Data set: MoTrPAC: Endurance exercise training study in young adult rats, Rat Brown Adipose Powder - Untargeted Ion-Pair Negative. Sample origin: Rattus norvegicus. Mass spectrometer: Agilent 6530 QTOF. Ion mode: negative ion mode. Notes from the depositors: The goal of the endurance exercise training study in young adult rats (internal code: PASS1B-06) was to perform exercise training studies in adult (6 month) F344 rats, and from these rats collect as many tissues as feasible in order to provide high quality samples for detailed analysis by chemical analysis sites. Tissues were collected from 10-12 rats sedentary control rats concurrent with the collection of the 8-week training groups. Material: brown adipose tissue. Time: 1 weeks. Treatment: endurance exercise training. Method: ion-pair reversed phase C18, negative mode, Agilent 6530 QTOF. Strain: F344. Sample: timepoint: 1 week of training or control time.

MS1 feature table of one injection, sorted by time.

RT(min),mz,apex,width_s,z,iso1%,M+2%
9.02,980.189,7.3e3,10,1,46,-
9.02,940.199,6.5e3,4,1,37,-
9.02,740.086,3.8e3,4,1,27,-
9.02,671.075,3.2e3,10,-,-,-
9.02,734.067,3.1e3,11,-,-,-
9.02,756.052,3.1e3,9,-,-,-
9.02,657.109,3.0e3,9,-,-,-
9.02,962.184,2.5e3,7,-,-,-
9.02,1002.171,2.4e3,5,-,-,-
9.02,677.091,2.3e3,9,-,-,-
9.04,844.357,2.9e3,9,-,-,-
9.04,607.117,2.6e3,6,-,-,-
9.04,1090.752,2.4e3,6,2,99,-
9.05,711.070,1.2e4,9,-,-,-
9.07,667.064,8.1e3,8,1,31,46
9.07,305.070,5.6e3,5,2,34,-
9.07,306.076,3.3e3,6,-,-,-
9.07,482.102,2.5e3,8,-,-,-
9.09,960.207,3.8e3,10,1,40,-
9.09,917.220,2.8e3,6,1,77,-
9.09,731.102,2.3e3,11,1,45,-
9.10,261.073,2.4e3,6,-,-,-
9.12,1007.240,8.7e3,5,1,38,23
9.12,656.111,4.6e3,9,-,-,-
9.12,1194.786,3.9e3,5,2,107,-
9.12,939.203,2.4e3,9,-,-,-
9.14,576.104,7.1e3,5,1,29,-
9.14,1188.255,5.7e3,5,1,55,37
9.14,1029.221,3.1e3,5,1,44,-
9.14,247.058,2.9e3,6,-,-,-
9.15,146.966,8.7e3,5,-,-,-
9.15,485.102,7.1e3,6,-,-,-
9.15,625.160,2.5e3,4,1,43,-
9.17,338.066,4.9e3,6,-,-,-
9.17,765.159,4.7e3,3,-,-,-
9.17,1038.022,2.5e3,4,-,-,-
9.19,350.038,7.3e3,3,-,-,-
9.19,768.128,5.2e3,11,-,-,-
9.19,979.160,3.0e3,12,-,-,-
9.19,1149.717,2.7e3,8,-,-,-
9.20,1043.694,3.7e3,8,2,71,-
9.20,304.062,3.5e3,7,-,-,-
9.20,938.176,2.8e3,8,2,61,-
9.22,1150.689,5.6e3,5,1,34,-
9.22,271.985,2.9e3,7,-,-,-
9.24,403.054,1.1e4,7,1,18,-
9.24,1194.863,6.5e3,5,1,38,-
9.24,1195.198,6.2e3,5,1,22,-
9.24,1124.519,5.8e3,4,1,26,-
9.24,519.041,5.2e3,7,-,-,-
9.24,341.085,4.7e3,5,-,-,-
9.24,1195.531,4.7e3,5,-,-,-
9.24,939.652,4.3e3,6,2,59,-
9.24,1185.240,3.7e3,6,1,39,-
9.24,1124.851,3.0e3,5,-,-,-
9.24,483.020,2.9e3,6,-,-,-
9.24,883.116,2.9e3,6,-,-,-
9.24,1125.188,2.4e3,4,-,-,-
9.25,1065.665,1.2e4,7,1,16,-
9.25,960.147,9.1e3,7,1,17,-
9.25,923.102,7.3e3,8,1,29,-
9.25,536.069,6.2e3,6,1,23,-
9.25,564.063,4.2e3,7,-,-,-
9.25,1045.670,4.0e3,6,-,-,-
9.25,1151.188,3.7e3,4,1,39,-
9.25,308.005,3.4e3,8,-,-,-
9.25,730.077,3.2e3,8,-,-,-
9.25,1134.137,2.5e3,7,1,38,-
9.27,854.128,7.7e3,7,1,24,-
9.27,557.093,7.7e3,11,-,-,-
9.27,1181.672,6.9e3,6,2,72,-
9.27,881.085,6.9e3,9,1,33,-
9.27,970.636,6.1e3,6,1,32,-
9.27,629.135,5.6e3,7,1,20,-
9.27,1076.656,5.1e3,5,1,24,-
9.27,120.981,5.0e3,8,-,-,-
9.27,523.013,4.7e3,10,-,-,-
9.27,309.954,4.3e3,10,-,-,-
9.27,854.630,3.9e3,7,-,-,-
9.27,971.138,2.4e3,6,2,80,-
9.29,1092.120,7.8e3,9,1,29,-
9.29,311.977,5.8e3,10,-,-,-
9.29,670.049,5.4e3,10,1,23,-
9.29,399.047,3.8e3,5,-,-,-
9.29,1114.105,3.7e3,6,-,-,-
9.29,1087.144,3.4e3,4,-,-,-
9.29,232.012,3.1e3,11,-,-,-
9.29,981.626,2.6e3,4,-,-,-
9.29,1192.661,2.5e3,6,-,-,-
9.29,1150.212,2.4e3,9,-,-,-
9.29,198.918,2.4e3,10,-,-,-
9.30,676.063,8.2e3,6,1,23,-
9.30,1120.114,5.7e3,4,1,28,12
9.30,295.006,4.7e3,6,-,-,-
9.30,163.937,4.4e3,8,-,-,-
9.30,903.067,3.1e3,5,-,-,-
9.30,558.087,2.4e3,10,-,-,-
9.30,506.042,2.2e3,8,-,-,-
9.32,1057.191,1.1e4,5,-,-,-
9.32,528.024,4.2e3,6,-,-,-
9.32,1079.172,3.9e3,6,-,-,-
9.32,909.082,3.5e3,5,-,-,-
9.32,322.044,3.2e3,4,-,-,-
9.32,181.948,3.0e3,9,-,-,-
9.32,404.150,2.5e3,5,-,-,-
9.34,815.106,1.2e4,5,1,26,-
9.34,698.116,7.3e3,5,1,21,-
9.34,1048.123,5.0e3,5,1,40,99
9.34,1026.140,4.1e3,5,-,-,-
9.35,837.086,6.9e3,5,1,26,-
9.35,1009.100,4.9e3,4,-,-,-
9.35,820.048,4.2e3,5,-,-,-
9.35,689.046,4.1e3,4,-,-,-
9.35,987.120,4.0e3,6,1,28,-
9.35,626.053,3.9e3,5,1,29,-
9.37,643.117,9.8e3,6,1,31,22
9.37,1170.125,4.6e3,5,1,36,-
9.37,622.069,3.8e3,7,1,23,-
9.37,672.008,3.0e3,8,1,36,-
9.37,1179.194,2.6e3,4,-,-,-
9.37,1192.105,2.6e3,4,-,-,-
9.39,133.015,9.1e3,6,-,-,-
9.39,1131.102,7.8e3,6,1,40,15
9.39,1028.145,4.0e3,7,1,44,-
9.39,1153.084,3.5e3,4,1,51,-
9.39,817.110,3.5e3,7,1,37,-
9.39,1072.108,2.4e3,9,-,-,-
9.40,289.019,4.3e3,5,-,-,-
9.40,704.042,3.6e3,8,-,-,-
9.40,644.029,3.3e3,7,-,-,-
9.42,861.074,7.2e3,8,1,31,13
9.42,707.016,6.0e3,8,1,26,-
9.42,706.001,3.9e3,6,-,-,-
9.42,710.060,3.2e3,7,1,28,-
9.42,953.137,2.8e3,7,1,57,-
9.42,975.117,2.2e3,8,1,53,-
9.44,691.052,9.9e3,7,1,26,-
9.44,726.031,2.9e3,7,1,41,-
9.45,798.013,4.8e3,8,-,-,-
9.45,1142.118,4.6e3,5,1,37,20
9.45,993.115,4.0e3,5,1,46,-
9.45,1164.102,3.0e3,4,-,-,-
9.47,614.129,3.9e3,5,-,-,-
9.47,803.104,3.3e3,4,1,28,-
9.47,1015.097,2.8e3,5,1,44,-
9.47,524.113,2.7e3,6,1,34,-
9.49,174.041,1.2e4,5,1,11,-
9.49,259.019,6.0e3,5,-,-,-
9.49,782.145,2.8e3,7,1,50,-
9.49,371.072,2.3e3,5,-,-,-
9.52,698.123,5.8e3,6,1,33,-
9.52,354.044,3.4e3,8,-,-,-
9.54,633.127,4.4e3,14,1,33,-
9.54,217.004,2.9e3,17,-,-,-
9.54,431.034,2.7e3,10,-,-,-
9.55,673.053,4.4e3,6,1,33,-
9.55,686.123,3.2e3,6,1,21,-
9.55,272.089,2.7e3,7,-,-,-
9.55,610.058,2.5e3,6,-,-,-
9.57,467.091,5.9e3,5,1,36,14
9.57,130.944,2.7e3,9,-,-,-
9.58,640.069,3.8e3,4,1,20,-
9.58,703.063,3.0e3,5,-,-,-
9.58,161.914,2.9e3,10,-,-,-
9.62,404.150,6.3e3,5,1,29,-
9.62,749.191,4.5e3,6,1,36,-
9.63,813.066,2.6e3,6,-,-,-
9.63,576.075,2.4e3,10,-,-,-
9.65,682.128,1.2e4,11,1,31,-
9.65,750.001,6.2e3,7,1,19,-
9.65,791.082,5.4e3,7,1,38,14
9.65,659.009,4.9e3,6,1,19,-
9.65,1183.082,4.5e3,5,1,50,-
9.65,1155.087,3.2e3,5,-,-,-
9.65,834.981,3.0e3,5,1,21,-
9.65,662.049,3.0e3,6,-,-,-
9.65,905.129,2.9e3,7,1,59,-
9.65,1170.216,2.5e3,7,1,39,28
9.67,687.050,6.7e3,7,1,24,-
9.67,382.101,2.8e3,5,-,-,-
9.67,834.089,2.4e3,4,-,-,-
9.68,590.091,1.2e4,9,1,25,7
9.68,1023.070,8.0e3,7,1,33,-
9.68,810.050,6.7e3,5,1,34,-
9.68,832.032,3.3e3,6,1,25,-
9.70,526.994,5.9e3,6,1,15,-
9.70,207.015,5.3e3,7,-,-,-
9.70,135.030,4.6e3,6,-,-,-
9.70,1045.052,3.1e3,5,-,-,-
9.70,885.041,2.7e3,6,-,-,-
9.70,672.020,2.7e3,5,-,-,-
9.72,160.044,6.6e3,5,1,19,-
9.72,115.004,3.4e3,5,-,-,-
9.72,678.097,3.3e3,5,1,28,-
9.72,245.021,3.3e3,4,-,-,-
9.72,548.978,2.6e3,6,-,-,-
9.73,402.996,5.0e3,9,-,-,-
9.73,694.128,2.9e3,8,1,28,-
9.73,463.999,2.9e3,6,-,-,-
9.77,928.061,7.0e3,3,1,35,15
9.77,1185.091,4.3e3,4,1,34,21
9.77,184.986,4.1e3,5,-,-,-
9.77,849.026,4.1e3,4,1,30,-
9.77,137.038,3.2e3,4,-,-,-
9.77,950.048,3.1e3,4,-,-,-
9.77,375.225,2.3e3,5,-,-,-
9.78,696.144,1.2e4,13,-,-,-
9.78,59.015,5.4e3,12,-,-,-
9.78,953.104,4.9e3,4,-,-,-
9.78,369.277,3.8e3,8,1,27,-
9.78,381.986,3.6e3,4,-,-,-
9.78,195.994,3.5e3,5,-,-,-
9.78,457.015,3.0e3,4,1,28,-
9.78,1100.161,2.2e3,6,-,-,-
9.82,455.058,1.2e4,5,-,-,-
9.82,670.050,3.4e3,4,-,-,-
9.82,709.112,2.4e3,7,1,37,-
9.83,1001.985,4.2e3,4,-,-,-
9.83,697.147,3.0e3,13,-,-,-
9.85,806.050,7.2e3,5,1,26,-
9.85,904.018,6.9e3,6,1,23,-
9.85,760.070,3.0e3,5,1,41,-
9.85,800.035,2.5e3,5,-,-,-
9.85,1011.182,2.4e3,7,-,-,-
9.87,725.097,3.1e3,7,1,32,-
9.87,749.096,3.1e3,6,1,43,-
9.87,280.159,2.8e3,37,-,-,-
9.87,768.104,2.6e3,5,-,-,-
9.87,1107.144,2.2e3,6,-,-,-
9.88,662.103,8.0e3,7,1,38,-
9.88,771.077,5.6e3,6,1,32,-
9.88,1026.096,5.5e3,5,1,42,-
9.88,1189.110,5.0e3,4,1,26,-
9.88,540.055,4.4e3,6,1,26,-
9.90,523.990,1.1e4,6,1,14,-
9.90,1135.110,9.7e3,5,1,41,12
9.90,545.974,4.8e3,6,-,-,-
9.90,1129.094,3.7e3,4,1,41,25
9.90,1169.097,3.4e3,7,1,46,-
9.90,1157.092,2.5e3,5,1,47,26
9.92,1193.047,6.1e3,5,1,33,13
9.92,1089.131,4.4e3,6,1,45,-
9.92,969.098,3.1e3,5,-,-,-
9.92,973.003,2.9e3,6,1,32,-
9.93,1021.092,8.9e3,7,1,43,19
9.93,657.058,5.6e3,7,1,24,24
9.93,788.000,5.5e3,6,1,31,-
9.93,594.063,5.3e3,6,1,26,-
9.93,905.963,3.2e3,5,1,36,-
9.93,441.041,3.1e3,6,-,-,-
9.93,1043.073,2.8e3,6,1,31,-
9.93,525.948,2.4e3,6,-,-,-
9.95,918.999,4.3e3,6,1,35,-
9.95,891.005,4.1e3,6,1,38,-
9.95,530.007,4.0e3,7,1,29,-
9.95,526.966,3.5e3,8,-,-,-
9.95,553.902,2.8e3,7,-,-,-
9.95,869.049,2.4e3,6,-,-,-
9.95,637.058,2.3e3,7,-,-,-
9.97,780.035,6.5e3,5,1,33,-
9.97,617.960,3.3e3,7,-,-,-
9.97,773.085,2.5e3,10,1,37,-
9.97,802.016,2.3e3,5,-,-,-
9.98,609.129,5.1e3,12,1,34,-
9.98,673.970,3.1e3,7,1,35,31
9.98,376.119,2.5e3,6,-,-,-
9.98,550.903,2.3e3,5,-,-,-
10.00,640.032,7.6e3,5,1,25,-
10.00,662.013,3.9e3,5,-,-,-
10.00,353.005,3.4e3,7,-,-,-
10.02,405.029,5.6e3,5,-,-,-
10.02,405.074,3.5e3,5,-,-,-
10.02,435.958,2.5e3,6,-,-,-
10.03,805.146,8.7e3,7,1,53,26
10.03,298.070,5.9e3,5,-,-,-
10.03,275.997,4.4e3,6,-,-,-
10.05,1089.186,1.2e4,6,1,56,-
10.05,1111.167,8.0e3,6,1,35,23
10.05,790.037,3.3e3,6,-,-,-
10.05,876.166,3.2e3,4,1,32,-
10.05,789.039,2.5e3,5,-,-,-
10.05,898.148,2.5e3,4,1,33,-
10.05,784.042,2.5e3,6,-,-,-
10.05,787.039,2.5e3,5,-,-,-
10.05,763.100,2.4e3,7,-,-,-
10.07,706.121,9.6e3,6,1,33,15
10.07,389.080,4.1e3,6,-,-,-
10.07,1133.150,3.5e3,6,1,51,-
10.07,604.105,3.1e3,6,-,-,-
10.08,246.018,2.5e3,7,-,-,-
10.08,769.117,2.3e3,5,-,-,-
10.10,938.193,1.0e4,6,1,40,24
10.10,493.106,9.1e3,5,1,27,12
10.10,791.098,4.2e3,7,1,26,-
10.10,960.176,2.7e3,7,1,56,35
10.12,605.135,4.4e3,5,1,33,-
10.12,457.603,3.9e3,6,2,43,-
10.13,443.124,3.6e3,4,-,-,-
10.15,871.229,4.5e3,5,1,34,-
10.15,700.174,2.7e3,6,1,28,-
10.17,803.838,2.6e3,18,-,-,-
10.18,399.100,1.2e4,5,1,20,-
10.18,124.984,5.7e3,21,-,-,-
10.18,644.146,5.1e3,6,1,24,-
10.18,338.990,3.6e3,7,-,-,-
10.20,964.230,4.1e3,6,1,38,-
10.20,540.074,3.5e3,6,-,-,-
10.23,467.181,2.6e3,5,1,23,-
10.23,143.992,2.4e3,23,-,-,-
10.27,726.173,2.8e3,6,-,-,-
10.30,422.088,8.6e3,6,1,16,-
10.30,326.193,4.4e3,27,-,-,-
10.30,217.003,3.0e3,27,-,-,-
10.30,444.069,2.3e3,6,-,-,-
10.35,225.927,3.4e3,19,-,-,-
10.35,316.921,3.0e3,17,-,-,-
10.38,345.134,5.8e3,5,-,-,-
10.38,694.128,2.9e3,6,-,-,-
10.42,403.009,8.4e3,5,-,-,-
10.42,388.061,7.7e3,5,1,16,-
10.42,410.043,7.3e3,5,1,13,-
10.42,629.155,4.9e3,5,1,32,-
10.42,607.174,3.7e3,4,-,-,-
10.42,517.002,3.2e3,4,-,-,-
10.42,481.978,3.1e3,22,-,-,-
10.42,347.051,2.9e3,6,-,-,-
10.42,651.139,2.8e3,6,-,-,-
10.42,432.025,2.4e3,4,-,-,-
10.43,832.061,4.0e3,6,1,27,-
10.43,495.021,3.7e3,5,-,-,-
10.43,971.199,2.6e3,6,1,53,-
10.43,653.155,2.3e3,4,1,23,-
10.47,464.098,3.0e3,6,-,-,-
10.48,161.914,2.3e3,15,-,-,-
10.50,493.107,2.9e3,6,-,-,-
10.52,889.862,2.7e3,8,-,-,-
10.52,172.991,2.3e3,5,-,-,-
10.53,462.066,4.6e3,6,-,-,-
10.53,571.853,2.9e3,9,-,-,-
10.53,231.943,2.2e3,10,-,-,-
10.55,713.257,1.2e4,4,1,42,-
10.55,515.089,9.4e3,6,1,32,-
10.55,600.066,6.0e3,6,1,26,-
10.55,798.235,5.4e3,5,1,46,-
10.55,874.110,4.9e3,5,1,32,25
10.55,509.139,4.8e3,5,-,-,-
10.55,896.092,3.9e3,4,1,42,28
10.55,512.114,3.8e3,7,1,25,-
10.55,883.211,3.2e3,4,1,40,-
10.55,685.044,3.2e3,6,-,-,-
10.55,401.898,3.1e3,9,-,-,-
10.55,484.049,3.1e3,6,-,-,-
10.55,486.876,3.0e3,8,-,-,-
10.55,130.944,2.8e3,27,-,-,-
10.55,795.259,2.7e3,4,1,50,-
10.57,612.947,1.2e4,9,1,17,-
10.57,634.929,7.3e3,8,1,16,-
10.57,543.965,4.6e3,21,-,-,-
10.57,628.937,3.8e3,8,1,28,-
10.57,804.883,3.3e3,8,-,-,-
10.57,549.951,3.1e3,13,-,-,-
10.57,589.922,2.3e3,8,-,-,-
10.57,918.074,2.2e3,5,-,-,-
10.58,719.906,5.5e3,8,-,-,-
10.58,465.106,3.6e3,5,-,-,-
10.58,1056.946,3.5e3,8,1,28,-
10.58,697.923,2.4e3,8,-,-,-
10.60,410.144,1.2e4,4,1,19,-
10.62,347.149,6.1e3,5,-,-,-
10.62,792.945,6.0e3,6,1,21,-
10.62,877.923,4.3e3,5,-,-,-
10.62,1173.948,3.3e3,5,-,-,-
10.62,1195.934,2.5e3,3,-,-,-
10.62,1045.139,2.2e3,4,-,-,-
10.63,1129.984,1.1e4,5,1,30,14
10.63,1151.965,6.4e3,7,1,37,-
10.63,701.950,4.4e3,5,-,-,-
10.63,698.982,3.0e3,5,-,-,-
10.63,1192.030,2.9e3,4,-,-,-
10.63,924.000,2.5e3,4,-,-,-
10.63,786.928,2.5e3,5,-,-,-
10.63,720.966,2.3e3,5,-,-,-
10.65,782.132,5.6e3,6,1,47,-
10.65,1123.995,5.0e3,5,1,31,16
10.65,679.967,4.4e3,6,1,23,-
10.65,678.951,4.2e3,4,-,-,-
10.65,913.005,3.7e3,5,1,36,-
10.65,902.015,3.5e3,4,-,-,-
10.65,616.975,3.4e3,4,-,-,-
10.65,1084.977,3.3e3,6,-,-,-
10.65,1145.972,3.3e3,6,-,-,-
10.65,1062.995,3.2e3,6,-,-,-
10.65,1102.017,3.1e3,6,1,50,-
10.65,1197.003,2.7e3,4,1,34,-
10.67,708.121,4.8e3,5,1,33,-
10.67,771.117,3.7e3,6,1,39,-
10.68,832.099,3.2e3,8,1,26,-
10.72,828.113,3.6e3,6,1,41,-
10.72,882.118,2.4e3,6,1,35,-
10.73,593.021,1.1e4,6,1,25,-
